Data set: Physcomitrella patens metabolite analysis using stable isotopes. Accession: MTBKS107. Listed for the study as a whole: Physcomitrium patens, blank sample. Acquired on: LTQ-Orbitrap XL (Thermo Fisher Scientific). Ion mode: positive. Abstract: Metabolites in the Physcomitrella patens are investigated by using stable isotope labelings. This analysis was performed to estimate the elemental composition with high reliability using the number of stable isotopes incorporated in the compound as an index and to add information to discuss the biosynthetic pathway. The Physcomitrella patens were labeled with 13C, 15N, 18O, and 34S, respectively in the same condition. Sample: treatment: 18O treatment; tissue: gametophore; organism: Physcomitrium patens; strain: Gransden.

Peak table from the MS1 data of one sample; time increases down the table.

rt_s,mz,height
521,649.219,3.9e4
524,186.956,1.3e5
542,256.082,1.1e5
542,535.188,2.0e4
545,287.980,3.0e4
545,337.975,2.5e4
545,358.134,1.6e4
548,193.034,5.6e4
550,175.024,4.2e4
558,158.003,1.0e5
558,186.956,7.0e4
564,195.088,8.8e4
566,171.149,1.1e5
566,182.985,1.1e5
566,279.004,7.3e4
566,209.964,6.5e4
566,119.107,6.0e4
566,191.954,5.6e4
566,283.263,4.9e4
566,113.133,3.5e4
566,184.986,3.4e4
566,230.985,3.2e4
566,111.020,3.2e4
566,233.980,2.7e4
566,233.983,2.7e4
566,268.061,2.7e4
566,227.983,2.6e4
566,199.988,2.1e4
566,237.977,2.0e4
566,265.972,1.8e4
566,260.975,1.7e4
566,234.977,1.4e4
572,153.127,4.1e4
572,829.282,1.9e4
572,846.309,1.9e4
577,209.024,1.9e4
580,158.003,8.8e4
580,133.086,2.0e4
580,137.132,1.5e4
582,141.959,1.2e5
582,118.943,1.8e4
582,219.948,1.4e4
585,1008.361,1.1e5
585,153.127,4.3e4
585,179.070,3.1e4
585,523.131,2.0e4
585,163.940,1.7e4
585,134.987,1.4e4
588,224.014,7.7e4
588,238.092,5.9e4
588,146.092,3.4e4
588,224.128,2.8e4
588,175.108,1.4e4
590,217.523,1.3e5
590,348.070,1.2e5
590,141.018,1.2e5
590,829.281,1.1e5
590,811.271,9.1e4
590,384.150,6.7e4
590,392.004,4.4e4
590,667.229,3.9e4
590,361.074,3.3e4
590,209.536,3.1e4
590,377.048,2.8e4
590,201.548,2.5e4
590,295.156,2.2e4
590,363.050,2.1e4
590,218.024,1.5e4
592,332.562,1.1e5
592,562.247,9.4e4
592,534.204,9.3e4
592,1315.441,9.1e4
592,973.324,8.4e4
592,1170.414,8.2e4
592,325.113,8.0e4
592,449.188,7.7e4
592,856.257,7.2e4
592,664.116,6.9e4
592,240.121,6.8e4
592,305.146,6.6e4
592,256.066,6.5e4
592,649.219,5.1e4
592,1135.377,5.1e4
592,303.130,4.1e4
592,901.303,4.0e4
592,820.277,3.5e4
592,386.067,3.2e4
592,285.119,3.2e4
592,1332.467,3.0e4
592,359.677,3.0e4
592,487.166,3.0e4
592,278.036,2.9e4
592,263.087,2.8e4
592,604.157,2.7e4
592,1477.494,2.6e4
592,367.117,2.4e4
592,233.113,2.4e4
592,217.598,2.4e4
592,766.209,2.2e4
592,825.251,2.1e4
